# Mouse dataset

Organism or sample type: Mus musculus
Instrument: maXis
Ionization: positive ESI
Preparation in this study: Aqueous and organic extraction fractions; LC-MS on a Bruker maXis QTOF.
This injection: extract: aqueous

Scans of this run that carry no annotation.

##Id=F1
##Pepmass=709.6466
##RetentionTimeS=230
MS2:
  102.0529	141
  106.0483	123
  129.1015	1000
  183.1492	105
  185.0914	120
  195.1139	84
  201.0859	100
  213.0862	174
  215.1386	99
  216.1343	135
  217.0800	132
  226.1183	255
  240.1324	254
  244.1285	182
  258.1088	94
  258.1449	84
  344.1242	102
  442.2273	103

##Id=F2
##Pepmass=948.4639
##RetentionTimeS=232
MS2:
  129.1011	197
  133.0599	145
  217.0802	143
  227.0664	528
  245.0772	251
  268.0966	108
  286.1031	119
  288.1203	135
  301.1518	201
  316.1126	1000
  317.1146	207
  387.1512	553
  388.1574	124
  484.1649	98
  486.2038	119
  502.1790	107
  601.2505	97
  948.4755	97

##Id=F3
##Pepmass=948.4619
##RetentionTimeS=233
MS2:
  133.0622	74
  169.0939	99
  215.1052	61
  227.0648	277
  245.0755	354
  258.1049	94
  288.1185	289
  301.1501	190
  316.1140	1000
  317.1147	295
  359.1563	68
  369.1390	62
  373.1342	68
  387.1509	450
  388.1517	128
  458.2602	79
  502.1751	63
  700.3300	72

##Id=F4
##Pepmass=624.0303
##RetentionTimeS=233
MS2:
  129.1011	21
  331.9530	22
  393.9706	33
  455.9876	21
  475.9938	33
  477.9889	36
  540.0057	135
  558.0158	49
  622.0293	1000
  624.0342	26

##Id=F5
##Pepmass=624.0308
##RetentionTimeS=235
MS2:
  129.1013	33
  393.9698	38
  413.9753	20
  415.9716	21
  455.9887	24
  475.9941	33
  477.9879	52
  540.0055	114
  558.0145	53
  622.0285	1000
  624.0317	24

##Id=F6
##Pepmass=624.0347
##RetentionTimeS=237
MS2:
  129.1006	25
  393.9710	31
  455.9850	22
  475.9937	32
  477.9904	46
  540.0040	140
  558.0161	39
  622.0290	1000
  624.0344	24

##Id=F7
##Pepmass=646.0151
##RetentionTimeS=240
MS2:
  136.0789	150
  159.0712	156
  169.0942	204
  172.0781	130
  288.1141	128
  363.4152	134
  372.3590	140
  378.4090	148
  430.4328	126
  450.1342	146
  482.3949	132
  485.4552	132
  495.8812	130
  513.9927	130
  519.8389	130
  523.1385	140
  620.3047	138
  644.0055	1000

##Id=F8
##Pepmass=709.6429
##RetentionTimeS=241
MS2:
  106.0474	175
  129.0678	106
  129.1020	1000
  130.1008	106
  211.1473	107
  213.0879	139
  215.1411	130
  216.1354	130
  226.1190	183
  240.1344	256
  244.1278	139
  258.1103	153
  306.1425	107
  344.1280	133
  415.1653	97
  504.2739	105
  544.2060	209
  585.2485	117

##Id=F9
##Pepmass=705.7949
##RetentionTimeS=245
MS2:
  106.0504	285
  113.0667	212
  120.0784	250
  129.1018	1000
  130.1054	189
  147.1129	181
  185.0901	194
  199.1050	191
  212.1584	205
  213.0878	198
  215.1386	211
  226.1166	391
  244.1337	460
  373.1815	177
  401.1501	198
  529.2300	194
  569.2582	298
  644.2784	208

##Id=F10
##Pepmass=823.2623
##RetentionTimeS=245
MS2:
  104.0507	215
  129.1016	1000
  171.1109	197
  200.1492	217
  226.1161	280
  244.1253	278
  313.2206	180
  339.1738	160
  357.1971	156
  462.2047	176
  487.2372	215
  500.2278	178
  530.1882	282
  597.6788	189
  620.3691	178
  644.0099	169
  723.9156	193
  726.0805	163

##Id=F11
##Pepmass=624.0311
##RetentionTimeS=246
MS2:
  289.9418	20
  393.9710	39
  413.9792	21
  455.9882	33
  475.9933	26
  477.9897	52
  540.0062	128
  558.0137	42
  622.0289	1000
  624.0288	31

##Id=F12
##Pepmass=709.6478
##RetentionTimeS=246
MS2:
  102.0561	251
  106.0492	239
  120.0834	195
  129.0999	1000
  187.0698	354
  213.0853	345
  215.1351	188
  216.1290	302
  217.0858	253
  226.1202	463
  227.1234	195
  240.1347	581
  250.1210	267
  369.1449	200
  470.2167	255
  555.3164	198
  619.2986	208
  643.3152	212

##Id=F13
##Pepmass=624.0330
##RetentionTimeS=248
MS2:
  331.9522	26
  393.9694	31
  455.9833	31
  475.9934	38
  477.9883	50
  540.0044	136
  541.0085	24
  558.0165	45
  622.0295	1000
  624.0322	27

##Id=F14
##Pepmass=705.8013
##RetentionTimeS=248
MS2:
  104.0537	259
  120.0787	248
  129.0669	339
  129.1010	1000
  130.1047	255
  131.0811	274
  162.0883	268
  187.0692	268
  199.1090	238
  207.1124	320
  213.0830	385
  223.1433	242
  226.1187	864
  230.1117	248
  244.1299	268
  460.2632	246
  592.6505	266
  643.9989	324

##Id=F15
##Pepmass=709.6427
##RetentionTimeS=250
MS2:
  120.0766	300
  129.1001	1000
  130.1054	206
  153.1014	254
  159.0759	258
  185.0896	332
  187.1384	223
  213.1306	208
  217.1019	204
  226.1168	418
  240.0929	189
  244.1317	214
  258.1107	315
  326.1703	239
  339.1724	250
  344.1281	208
  531.2472	216
  602.2821	185

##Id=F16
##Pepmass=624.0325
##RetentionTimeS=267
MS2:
  393.9690	36
  413.9761	31
  415.9717	25
  455.9867	30
  475.9937	29
  477.9901	60
  540.0053	138
  541.0111	21
  558.0140	35
  622.0285	1000
  624.0309	29

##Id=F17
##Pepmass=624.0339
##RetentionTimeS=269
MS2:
  331.9545	22
  393.9702	30
  455.9854	21
  475.9939	26
  477.9889	44
  540.0052	116
  541.0104	20
  558.0162	40
  622.0294	1000
  624.0327	24

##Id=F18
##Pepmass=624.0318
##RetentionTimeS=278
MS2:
  393.9684	30
  413.9801	23
  455.9864	22
  475.9948	30
  477.9913	55
  540.0063	131
  558.0110	47
  622.0284	1000
  624.0317	35

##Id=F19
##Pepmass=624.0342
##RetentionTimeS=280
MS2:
  351.9571	23
  393.9713	26
  413.9768	24
  415.9720	21
  475.9949	38
  477.9873	72
  540.0072	138
  558.0155	51
  622.0291	1000
  624.0323	38

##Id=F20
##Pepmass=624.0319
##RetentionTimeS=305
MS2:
  393.9710	22
  455.9857	25
  475.9886	26
  477.9883	52
  540.0065	138
  541.0065	24
  558.0139	44
  622.0287	1000
  624.0311	30

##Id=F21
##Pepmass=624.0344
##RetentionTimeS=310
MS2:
  331.9526	27
  393.9716	32
  413.9756	23
  415.9722	27
  455.9868	43
  475.9924	33
  477.9922	49
  540.0054	142
  558.0150	65
  622.0294	1000
  624.0321	34

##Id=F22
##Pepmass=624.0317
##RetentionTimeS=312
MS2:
  393.9700	34
  413.9739	21
  455.9889	40
  475.9945	30
  477.9890	66
  540.0059	141
  541.0059	25
  558.0181	60
  622.0286	1000
  624.0330	42

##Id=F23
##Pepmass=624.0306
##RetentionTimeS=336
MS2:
  331.9497	29
  351.9594	23
  393.9714	33
  415.9737	23
  455.9879	27
  475.9927	31
  477.9909	49
  540.0065	110
  558.0123	49
  622.0291	1000
  624.0339	33

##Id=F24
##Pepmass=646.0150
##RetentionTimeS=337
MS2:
  145.0634	140
  164.1184	155
  179.0478	131
  301.2259	177
  334.8939	140
  373.9661	136
  374.0623	144
  422.2757	136
  428.9559	136
  432.9594	175
  449.1846	138
  476.2686	161
  510.0613	228
  514.9950	136
  527.7005	136
  538.7115	146
  622.0458	146
  644.0128	1000

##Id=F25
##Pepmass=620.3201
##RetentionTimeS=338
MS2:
  125.9892	85
  289.9434	83
  291.9387	68
  331.9531	193
  333.9440	104
  353.9565	72
  393.9724	250
  395.9691	66
  413.9768	157
  415.9721	126
  455.9867	240
  457.9814	96
  475.9920	208
  477.9880	416
  540.0046	1000
  541.0067	132
  558.0147	269
  559.0164	80

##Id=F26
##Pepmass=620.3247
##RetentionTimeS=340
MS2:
  228.9709	59
  290.9321	89
  329.9529	69
  331.9552	149
  349.9596	62
  351.9591	100
  353.9523	65
  393.9702	150
  395.9658	63
  413.9764	113
  415.9702	119
  455.9853	230
  457.9828	64
  475.9924	220
  477.9881	306
  540.0074	1000
  541.0040	127
  558.0167	317

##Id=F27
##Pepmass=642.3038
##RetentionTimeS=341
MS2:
  129.1012	859
  142.0351	570
  162.0213	648
  179.0480	703
  215.1434	766
  216.1438	719
  217.1211	711
  226.1235	602
  249.1276	828
  254.9603	695
  296.8582	578
  300.2034	828
  309.1946	570
  317.2129	1000
  478.5036	609
  568.2633	695
  602.0122	656
  627.3088	773

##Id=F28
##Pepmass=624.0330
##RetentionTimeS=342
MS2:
  393.9698	24
  455.9854	25
  475.9926	28
  477.9881	57
  540.0056	140
  541.0126	26
  558.0145	51
  622.0287	1000
  624.0333	36

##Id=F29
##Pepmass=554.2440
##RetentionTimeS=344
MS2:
  129.1011	139
  153.0619	84
  261.1206	84
  267.9538	87
  317.9733	84
  335.1670	84
  347.3951	78
  358.9670	78
  372.0113	77
  386.6845	96
  391.3872	81
  391.4187	78
  412.0523	87
  443.0932	78
  518.2283	81
  536.2287	185
  536.2395	175
  554.2432	1000

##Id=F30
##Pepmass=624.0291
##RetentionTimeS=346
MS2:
  393.9690	40
  455.9870	27
  475.9936	30
  477.9883	60
  540.0069	141
  558.0164	43
  622.0284	1000
  624.0360	32

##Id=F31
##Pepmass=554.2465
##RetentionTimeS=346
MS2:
  140.0896	109
  204.9957	111
  289.9344	97
  313.9298	97
  339.6673	108
  343.1387	109
  344.6703	111
  346.3980	128
  355.9403	99
  357.8329	106
  367.6540	125
  419.9557	99
  457.8943	108
  460.0262	99
  470.9756	102
  536.2333	159
  537.2484	99
  554.2421	1000

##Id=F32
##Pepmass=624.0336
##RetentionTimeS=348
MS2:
  393.9701	34
  415.9725	24
  455.9878	33
  475.9948	41
  477.9872	37
  540.0063	125
  558.0134	57
  622.0288	1000
  624.0324	26

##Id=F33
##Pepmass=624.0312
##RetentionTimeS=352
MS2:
  331.9514	23
  393.9713	28
  413.9752	21
  415.9703	24
  455.9886	30
  475.9949	21
  477.9884	42
  540.0051	130
  558.0147	41
  622.0286	1000
  624.0311	25

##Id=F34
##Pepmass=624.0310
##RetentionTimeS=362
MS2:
  331.9524	21
  393.9703	23
  415.9729	24
  455.9884	29
  475.9954	37
  477.9886	43
  540.0056	108
  541.0058	22
  558.0184	42
  622.0290	1000
  624.0353	34

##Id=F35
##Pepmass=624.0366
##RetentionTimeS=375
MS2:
  393.9691	27
  413.9746	22
  455.9880	29
  475.9942	29
  477.9884	59
  540.0057	142
  558.0203	63
  622.0289	1000
  624.0333	33

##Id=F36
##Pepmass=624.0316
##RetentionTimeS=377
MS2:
  351.9575	25
  393.9674	26
  413.9777	24
  455.9895	24
  475.9938	34
  477.9897	66
  540.0057	147
  541.0049	27
  558.0170	51
  622.0292	1000
  624.0331	29

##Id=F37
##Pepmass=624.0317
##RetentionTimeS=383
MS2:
  351.9556	29
  393.9693	35
  413.9756	24
  415.9720	27
  455.9845	29
  475.9948	32
  477.9923	65
  540.0035	144
  541.0096	26
  558.0159	44
  622.0290	1000
  624.0333	42

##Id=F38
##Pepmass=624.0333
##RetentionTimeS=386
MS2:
  393.9706	36
  413.9734	21
  415.9710	21
  455.9850	33
  475.9938	33
  477.9884	44
  540.0040	137
  558.0159	49
  622.0289	1000
  624.0352	35

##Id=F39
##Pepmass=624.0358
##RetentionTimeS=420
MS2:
  331.9515	24
  393.9690	32
  413.9711	27
  415.9705	29
  455.9857	24
  475.9932	52
  477.9877	52
  540.0048	146
  541.0075	21
  558.0118	53
  622.0287	1000
  624.0333	38

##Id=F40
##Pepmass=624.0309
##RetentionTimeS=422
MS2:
  393.9688	31
  413.9725	25
  455.9872	23
  475.9917	37
  477.9880	53
  540.0039	124
  558.0132	53
  622.0279	1000
  624.0345	44

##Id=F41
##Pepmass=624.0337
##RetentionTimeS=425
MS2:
  331.9548	31
  393.9720	25
  413.9807	24
  455.9872	31
  475.9891	40
  477.9879	46
  540.0054	144
  541.0105	32
  558.0159	46
  622.0296	1000
  624.0316	36

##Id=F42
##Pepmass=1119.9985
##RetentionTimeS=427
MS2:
  120.0811	454
  133.0624	242
  147.1123	236
  171.1101	253
  199.1087	271
  227.1012	415
  229.0829	500
  229.1219	236
  242.1495	304
  244.0916	1000
  246.1088	307
  319.1927	355
  343.1627	302
  357.1409	822
  357.1712	367
  470.2216	460
  571.2709	299
  709.3323	379

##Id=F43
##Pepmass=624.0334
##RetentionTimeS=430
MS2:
  393.9720	33
  413.9772	35
  415.9759	21
  455.9855	30
  475.9923	53
  477.9892	75
  540.0057	152
  541.0056	21
  558.0158	42
  622.0295	1000
  624.0349	35

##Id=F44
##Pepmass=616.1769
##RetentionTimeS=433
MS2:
  234.9723	58
  251.0095	62
  297.9150	61
  311.1818	58
  366.8340	69
  367.0398	59
  401.9501	60
  419.4786	61
  467.9226	59
  475.9731	73
  511.7300	59
  520.2242	64
  556.1769	63
  557.1626	415
  558.1693	156
  559.1702	89
  614.1780	63
  616.1732	1000

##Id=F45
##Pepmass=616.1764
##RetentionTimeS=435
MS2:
  309.3518	48
  363.8248	46
  401.8826	56
  418.4397	46
  422.4225	47
  423.3024	53
  424.4169	52
  429.8381	48
  452.2729	50
  458.0432	50
  497.0870	50
  540.0006	98
  555.1749	54
  557.1627	299
  558.1628	260
  559.1655	87
  614.1681	76
  616.1735	1000

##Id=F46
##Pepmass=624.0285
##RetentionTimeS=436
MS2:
  351.9584	28
  393.9702	60
  413.9776	25
  415.9696	24
  455.9860	32
  475.9963	52
  477.9883	64
  540.0040	158
  541.0042	30
  558.0206	52
  622.0291	1000
  624.0225	25

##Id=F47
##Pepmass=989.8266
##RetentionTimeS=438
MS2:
  120.0811	757
  136.0733	276
  137.0766	372
  173.0560	358
  197.1203	394
  199.1040	672
  200.1394	279
  201.0864	279
  209.0620	298
  229.0816	582
  229.1134	333
  244.0938	1000
  246.1112	298
  277.1122	290
  471.2541	287
  571.3125	290
  611.3107	320
  893.4352	301

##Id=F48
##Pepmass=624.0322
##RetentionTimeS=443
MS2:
  331.9494	23
  393.9679	42
  413.9784	26
  455.9861	24
  475.9914	48
  477.9887	63
  540.0041	127
  541.0082	31
  558.0133	54
  622.0281	1000
  624.0271	29

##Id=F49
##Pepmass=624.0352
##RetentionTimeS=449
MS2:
  331.9546	21
  393.9708	35
  415.9694	22
  475.9917	30
  477.9864	48
  540.0064	118
  541.0079	21
  558.0167	44
  622.0298	1000
  624.0316	28

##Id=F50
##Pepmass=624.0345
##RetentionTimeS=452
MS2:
  393.9716	25
  455.9863	29
  475.9919	25
  477.9876	54
  540.0065	148
  541.0033	23
  558.0157	54
  622.0286	1000
  624.0360	25

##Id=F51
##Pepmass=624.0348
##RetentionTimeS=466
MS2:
  393.9700	33
  413.9772	41
  455.9853	28
  475.9949	36
  477.9898	52
  540.0066	141
  558.0159	45
  622.0293	1000
  624.0292	35

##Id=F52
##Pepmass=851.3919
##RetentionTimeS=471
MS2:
  136.0776	151
  143.0831	140
  156.1055	149
  159.0910	184
  240.1502	147
  242.1808	145
  257.1638	147
  437.1919	1000
  438.1971	356
  475.3089	147
  509.9801	138
  570.7847	151
  597.5082	153
  598.9735	143
  600.1284	138
  608.9512	149
  640.3353	141
  663.9164	138

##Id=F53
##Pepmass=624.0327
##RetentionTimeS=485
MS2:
  331.9535	22
  393.9680	42
  413.9782	29
  415.9727	26
  455.9863	39
  475.9899	33
  477.9871	54
  540.0067	101
  558.0161	62
  622.0300	1000
  624.0317	42

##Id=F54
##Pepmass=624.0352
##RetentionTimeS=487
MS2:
  289.9367	20
  331.9542	24
  393.9682	26
  415.9710	21
  455.9860	33
  475.9890	34
  477.9893	52
  540.0076	128
  558.0175	39
  622.0284	1000

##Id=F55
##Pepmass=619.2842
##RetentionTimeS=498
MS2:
  269.9410	84
  283.0225	96
  289.9454	113
  329.9596	104
  351.9600	204
  361.2710	182
  373.9649	102
  393.9682	295
  411.9792	106
  415.9731	130
  455.9885	247
  457.9812	130
  475.9926	169
  477.9886	345
  540.0058	1000
  541.0125	97
  558.0154	668
  602.0071	90

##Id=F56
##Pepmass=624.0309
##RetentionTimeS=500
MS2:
  331.9518	22
  393.9702	47
  415.9744	26
  455.9849	27
  475.9896	34
  477.9900	58
  478.9847	21
  540.0053	136
  558.0166	33
  622.0292	1000
  624.0325	53

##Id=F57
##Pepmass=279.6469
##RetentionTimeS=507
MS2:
  104.1038	372
  112.9879	384
  118.9188	442
  124.9980	343
  131.0008	183
  136.9290	305
  154.9418	300
  158.0386	131
  162.9499	224
  166.0635	157
  180.9580	285
  181.0238	179
  181.9641	141
  184.0732	1000
  192.9551	178
  198.9689	261
  222.0208	159
  228.9780	219

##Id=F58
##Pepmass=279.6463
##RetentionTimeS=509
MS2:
  104.1055	452
  112.9901	239
  118.9219	263
  125.0007	403
  131.0041	231
  135.9267	199
  136.9299	435
  154.9401	154
  156.8919	266
  162.9463	488
  166.0612	174
  174.9489	176
  180.9575	348
  181.9685	155
  184.0718	1000
  210.9697	218
  228.9774	177
  240.0949	247

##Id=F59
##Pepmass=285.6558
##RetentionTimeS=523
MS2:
  104.1064	749
  112.9906	475
  118.9177	255
  124.9986	266
  136.9303	460
  149.0100	126
  154.9438	224
  162.9447	428
  163.0135	153
  166.0639	141
  180.9574	330
  181.9639	123
  184.0716	1000
  192.9578	313
  198.9663	126
  210.9648	259
  236.9791	160
  240.0272	142

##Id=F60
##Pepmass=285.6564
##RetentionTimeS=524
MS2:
  104.1068	414
  112.9893	207
  118.9201	288
  124.9971	328
  131.0037	168
  135.9230	164
  136.9297	721
  154.9395	348
  162.9459	388
  166.0584	181
  172.9509	209
  180.9574	407
  184.0716	1000
  192.9604	484
  198.9693	252
  210.9684	202
  228.9783	235
  236.9840	194

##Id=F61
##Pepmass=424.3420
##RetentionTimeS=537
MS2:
  109.1101	111
  136.0601	117
  144.0992	197
  151.1522	111
  168.0428	109
  184.0751	163
  231.9344	133
  240.9806	111
  241.9950	117
  245.9994	111
  263.2328	167
  317.1780	389
  321.2094	112
  335.1901	326
  336.1841	148
  336.9620	119
  353.2011	145
  424.3407	1000

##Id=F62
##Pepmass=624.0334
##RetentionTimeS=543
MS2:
  393.9696	24
  415.9735	23
  455.9919	38
  475.9967	31
  477.9867	60
  540.0071	158
  558.0156	67
  622.0294	1000
  624.0371	27

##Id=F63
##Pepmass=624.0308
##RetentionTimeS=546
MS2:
  125.9902	23
  331.9511	24
  393.9733	23
  413.9758	24
  415.9691	24
  455.9844	37
  475.9882	30
  477.9882	65
  540.0063	140
  558.0106	36
  622.0286	1000

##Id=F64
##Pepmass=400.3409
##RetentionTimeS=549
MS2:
  104.1080	85
  118.9538	75
  131.9683	91
  137.1115	74
  144.1004	315
  149.0138	129
  184.0730	125
  220.9912	78
  221.2221	113
  224.0193	77
  239.2368	107
  256.9499	83
  289.9180	79
  297.1938	76
  311.0060	77
  341.2716	221
  373.9593	115
  400.3381	1000

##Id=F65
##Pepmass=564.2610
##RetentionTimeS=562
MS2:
  184.0673	151
  210.9679	198
  228.9375	153
  323.2277	166
  349.0962	153
  371.8752	204
  373.1121	185
  443.1981	153
  459.2182	325
  468.7281	149
  471.0664	160
  477.2268	1000
  478.2400	219
  496.2285	170
  507.9283	153
  516.6085	162
  534.2446	560
  561.4078	160

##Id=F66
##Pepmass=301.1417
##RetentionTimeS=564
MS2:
  104.1033	248
  112.9890	168
  118.9205	232
  125.0013	255
  130.0254	227
  136.9301	1000
  154.9411	546
  162.9463	194
  166.0618	183
  172.9491	381
  180.9572	224
  184.0698	604
  190.9664	157
  192.9573	456
  210.9690	413
  228.9798	286
  282.1591	199
  286.1649	144

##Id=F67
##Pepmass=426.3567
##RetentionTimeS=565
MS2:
  125.0004	59
  144.1022	197
  157.0523	62
  167.1407	58
  177.1672	80
  180.0611	61
  184.0733	100
  216.9069	69
  233.0695	61
  235.9771	59
  241.0239	62
  246.1334	65
  265.8923	73
  291.0606	59
  338.2127	59
  367.2787	82
  371.2269	77
  426.3563	1000

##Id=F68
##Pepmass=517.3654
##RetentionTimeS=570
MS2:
  98.9723	132
  158.9306	126
  173.0903	119
  254.0171	137
  259.0792	122
  312.1691	150
  351.3607	126
  385.3237	130
  390.8912	119
  395.4056	132
  399.0589	119
  416.0007	119
  423.9744	119
  433.2159	166
  474.1078	135
  478.2728	126
  497.1671	141
  517.3721	1000

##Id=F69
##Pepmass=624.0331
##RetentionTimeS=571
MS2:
  245.9359	24
  331.9531	21
  393.9714	38
  415.9734	21
  455.9892	40
  475.9931	32
  477.9874	60
  540.0025	126
  558.0205	69
  622.0291	1000
  624.0322	28

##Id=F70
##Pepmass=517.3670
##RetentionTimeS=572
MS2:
  206.9265	91
  216.0810	100
  219.0636	96
  224.1031	102
  226.9962	119
  262.7181	91
  281.0201	105
  331.2253	100
  333.3948	102
  349.1332	114
  360.9720	93
  381.4152	111
  403.8720	89
  427.5141	94
  448.8427	96
  463.2374	94
  513.3790	99
  517.3712	1000

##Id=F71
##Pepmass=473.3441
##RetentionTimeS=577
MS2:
  131.0008	116
  189.9792	132
  197.9898	122
  232.9236	120
  267.1823	130
  274.9181	136
  283.8800	120
  285.1727	126
  295.1698	120
  312.8904	116
  320.9863	128
  337.3238	159
  351.9541	145
  352.3126	116
  438.1970	147
  442.7498	132
  463.9360	141
  473.3423	1000

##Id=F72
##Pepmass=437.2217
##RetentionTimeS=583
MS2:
  119.0842	102
  142.9806	66
  178.0190	78
  186.0604	65
  198.9206	62
  234.9540	61
  269.8729	63
  308.1035	73
  317.1777	1000
  318.1803	212
  319.1844	89
  321.9177	62
  325.1289	94
  335.1880	507
  336.1910	67
  365.2158	63
  373.2082	65
  392.9677	72

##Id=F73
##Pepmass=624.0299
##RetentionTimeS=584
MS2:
  289.9404	21
  331.9563	23
  393.9720	38
  413.9733	20
  455.9848	21
  475.9930	43
  477.9893	74
  540.0048	149
  558.0167	42
  622.0295	1000
  624.0286	31

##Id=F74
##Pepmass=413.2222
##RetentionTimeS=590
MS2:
  63.9058	78
  205.0841	71
  226.9843	66
  256.0513	76
  269.9808	67
  270.8088	68
  293.1794	834
  294.1797	108
  295.1762	106
  297.0273	66
  311.1887	1000
  311.9231	78
  312.1918	234
  321.2109	90
  329.1974	252
  330.2126	141
  331.2164	78
  337.2054	81
